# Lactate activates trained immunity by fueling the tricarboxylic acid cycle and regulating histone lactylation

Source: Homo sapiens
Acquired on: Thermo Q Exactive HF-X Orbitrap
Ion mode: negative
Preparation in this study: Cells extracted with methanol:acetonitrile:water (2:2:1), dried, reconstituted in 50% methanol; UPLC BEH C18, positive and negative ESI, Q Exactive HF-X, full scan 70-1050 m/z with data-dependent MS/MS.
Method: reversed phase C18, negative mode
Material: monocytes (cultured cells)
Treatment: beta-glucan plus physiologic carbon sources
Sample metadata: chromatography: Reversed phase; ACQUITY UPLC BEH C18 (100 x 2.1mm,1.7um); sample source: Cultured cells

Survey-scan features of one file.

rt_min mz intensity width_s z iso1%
1.05 419.1065 1.6e4 11 - -
1.05 226.0831 9.7e3 7 - -
1.06 92.0254 2.7e5 4 1 4
1.06 154.9986 7.5e4 9 - -
1.06 163.0401 1.7e4 8 - -
1.06 267.0812 1.3e4 11 - -
1.06 266.0337 1.2e4 5 - -
1.06 109.0236 1.1e4 6 - -
1.06 171.0080 1.0e4 5 - -
1.06 184.0615 1.0e4 15 - -
1.06 95.0251 9.9e3 31 - -
1.07 191.0197 4.0e4 54 - -
1.07 276.0404 3.6e4 16 - -
1.07 204.0335 2.7e4 6 1 24
1.07 144.0304 1.6e4 6 - -
1.07 457.0620 1.2e4 8 - -
1.07 280.0856 1.2e4 9 - -
1.07 251.1034 1.1e4 6 - -
1.08 136.0283 2.0e5 5 1 6
1.08 213.1244 4.9e4 8 - -
1.08 216.0875 4.2e4 6 - -
1.08 309.0463 3.1e4 11 - -
1.08 328.0340 3.1e4 3 - -
1.08 150.5151 2.4e4 8 - -
1.08 218.0969 1.8e4 5 - -
1.08 181.9917 1.6e4 5 - -
1.08 222.0440 1.6e4 9 - -
1.08 134.5992 1.4e4 3 - -
1.08 267.0641 1.4e4 11 - -
1.08 159.0663 1.1e4 33 - -
1.09 370.1365 1.1e5 15 - -
1.09 217.1192 4.5e4 14 1 16
1.09 126.0310 4.0e4 77 - -
1.09 258.1455 3.0e4 10 - -
1.09 244.1300 2.2e4 6 - -
1.09 244.1187 1.8e4 6 - -
1.09 245.1140 1.4e4 5 - -
1.09 238.0388 1.0e4 5 - -
1.10 108.0204 2.3e5 4 - -
1.10 325.0413 9.5e4 11 1 12
1.10 214.0217 7.4e4 14 - -
1.10 303.0592 7.1e4 9 1 17
1.10 341.0152 6.6e4 13 - -
1.10 362.0773 5.5e4 7 1 18
1.10 223.0756 5.4e4 6 1 9
1.10 203.0561 3.1e4 16 - -
1.10 150.0184 2.7e4 13 - -
1.10 249.0028 2.3e4 7 - -
1.10 270.9845 1.9e4 8 - -
1.10 240.0545 1.7e4 8 - -
1.10 441.0883 1.7e4 8 - -
1.10 296.9561 1.5e4 3 - -
1.10 236.0232 1.5e4 8 - -
1.10 276.0908 1.4e4 4 - -
1.10 127.0037 1.4e4 14 - -
1.10 280.9836 1.3e4 8 - -
1.11 372.0616 1.0e5 12 1 13
1.11 135.0349 5.6e4 7 - -
1.11 386.0773 2.2e4 11 1 23
1.11 241.0828 1.7e4 5 - -
1.11 375.1088 1.6e4 5 - -
1.13 112.0517 2.0e5 3 - -
1.13 183.0159 1.2e4 12 - -
1.14 96.9696 1.8e5 27 - -
1.14 151.0162 4.4e4 5 - -
1.14 151.0433 2.0e4 3 - -
1.14 151.5398 1.6e4 3 - -
1.14 354.0511 1.1e4 11 - -
1.15 197.0316 2.0e4 12 - -
1.16 134.1096 6.7e4 12 - -
1.17 181.0506 1.4e5 10 1 9
1.17 192.0336 4.5e4 15 - -
1.18 151.0226 5.4e4 4 - -
1.19 202.0179 8.3e4 7 1 9
1.19 395.0953 3.0e4 14 - -
1.19 218.0971 1.5e4 16 - -
1.19 131.0844 1.3e4 12 - -
1.20 112.0517 1.8e5 7 - -
1.21 122.0248 8.2e4 42 - -
1.21 152.0351 1.1e4 6 - -
1.22 234.0440 1.5e5 8 1 10
1.23 341.0389 1.5e4 8 - -
1.23 519.1277 1.5e4 7 - -
1.23 284.0441 1.1e4 7 - -
1.24 131.0908 2.0e5 8 - -
1.24 146.9388 7.9e4 29 - -
1.24 462.1723 7.9e4 7 1 18
1.24 454.1132 6.0e4 8 1 15
1.24 368.0766 4.5e4 7 1 13
1.24 110.0248 2.6e4 10 - -
1.24 374.1567 1.3e4 8 - -
1.24 511.1419 1.2e4 8 - -
1.24 495.1166 1.1e4 6 - -
1.25 174.9561 2.3e5 31 - -
1.25 289.0674 1.8e5 8 1 10
1.25 464.0975 8.2e4 6 1 18
1.25 200.0564 3.2e4 7 - -
1.25 258.1343 2.1e4 20 - -
1.26 130.0903 2.7e4 6 - -
1.27 145.0507 3.0e4 13 - -
1.27 244.0591 1.1e4 7 - -
1.28 124.0404 6.6e4 82 1 7
1.28 140.0354 1.5e4 27 - -
1.28 439.1388 1.1e4 8 - -
1.29 173.1044 2.1e4 10 - -
1.29 276.0173 1.8e4 13 - -
1.29 260.0448 1.6e4 11 - -
1.30 88.0404 1.2e5 7 - -
1.31 94.9806 6.1e4 28 - -
1.33 281.0987 1.2e5 19 1 9
1.33 206.0128 2.2e4 10 - -
1.33 167.0562 1.6e4 36 - -
1.37 255.0476 1.1e4 7 - -
1.38 268.0493 5.3e4 8 - -
1.40 126.0020 3.1e4 22 - -
1.40 267.0646 1.2e4 14 - -
1.41 217.1193 2.8e4 16 - -
1.41 231.1348 2.5e4 20 - -
1.42 194.0491 2.0e4 3 - -
1.42 353.0482 1.7e4 12 - -
1.45 174.9561 2.7e5 50 - -
1.45 88.0404 1.4e5 13 - -
1.45 254.0798 1.0e5 13 1 10
1.45 429.1546 6.4e4 9 1 18
1.45 231.9315 5.8e4 45 - -
1.45 486.1835 5.0e4 12 - -
1.45 187.9419 3.7e4 44 - -
1.45 321.0805 3.2e4 14 - -
1.45 102.9488 2.6e4 91 - -
1.45 219.1005 2.2e4 10 - -
1.46 437.2138 2.6e5 7 1 19
1.46 194.0492 3.7e4 2 - -
1.46 146.0824 3.5e4 18 - -
1.46 400.0542 2.4e4 10 - -
1.46 128.0176 1.8e4 24 - -
1.46 316.0801 1.4e4 12 - -
1.46 323.0808 1.2e4 12 1 29
1.46 286.0904 1.1e4 9 - -
1.48 112.0517 1.5e5 7 - -
1.48 218.0128 1.8e4 10 - -
1.48 218.1131 1.1e4 4 - -
1.48 218.0846 1.1e4 5 - -
1.49 322.0769 1.4e5 12 - -
1.49 116.0719 5.8e4 4 - -
1.49 218.1081 3.6e4 5 - -
1.49 445.1995 2.9e4 7 1 18
1.49 167.0562 1.3e4 3 - -
1.49 245.0122 1.3e4 6 - -
1.49 218.1233 1.2e4 1 - -
1.49 494.1693 1.2e4 9 - -
1.49 146.9387 1.0e5 31 - -
1.49 218.0971 3.2e4 8 - -
1.49 392.0684 2.2e4 11 - -
1.50 194.0492 4.2e4 8 - -
1.50 218.1113 1.7e4 2 - -
1.52 75.0087 1.5e5 17 - -
1.52 145.0507 2.6e4 8 - -
1.53 246.0170 1.3e4 8 - -
1.54 176.0387 2.7e4 26 - -
1.54 240.9107 2.5e4 35 - -
1.55 146.9613 3.8e4 62 - -
1.56 211.0475 5.5e4 16 - -
1.56 212.0399 3.7e4 16 - -
1.56 267.0646 1.8e4 13 - -
1.56 134.0473 1.8e5 2 - -
1.56 187.1088 7.3e4 17 - -
1.56 262.0388 1.2e4 45 - -
1.57 384.0092 2.1e4 9 - -
1.58 478.1244 4.2e4 11 - -
1.58 239.8713 2.7e4 37 - -
1.58 167.0561 1.3e4 5 - -
1.59 94.9806 8.4e4 14 - -
1.59 258.9208 1.1e4 31 - -
1.61 101.0244 5.2e4 9 - -
1.61 166.0510 2.3e4 25 - -
1.62 140.9862 4.8e4 61 - -
1.62 236.8703 2.9e4 37 - -
1.62 169.9918 2.1e4 22 - -
1.62 267.0652 1.9e4 10 - -
1.62 167.0561 1.3e4 4 - -
1.65 112.9373 1.5e4 33 - -
1.65 138.0561 1.5e4 25 - -
1.66 112.0517 1.4e5 5 - -
1.66 288.9857 1.9e4 26 - -
1.66 299.0631 1.2e4 5 - -
1.66 238.0389 1.1e4 13 - -
1.67 94.9806 7.5e4 5 - -
1.67 238.8699 5.1e4 39 - -
1.67 201.1245 4.4e4 19 - -
1.68 336.8981 9.7e3 21 - -
1.70 101.0244 4.8e4 5 - -
1.70 170.0240 2.7e4 18 - -
1.70 145.0507 2.0e4 15 - -
1.70 145.0143 1.0e4 33 - -
1.71 135.0442 1.4e4 19 - -
1.72 112.0517 1.3e5 4 - -
1.72 242.8725 3.1e4 37 - -
1.72 263.0437 1.2e4 10 - -
1.72 167.0561 1.6e4 9 - -
1.73 208.0284 3.3e4 27 - -
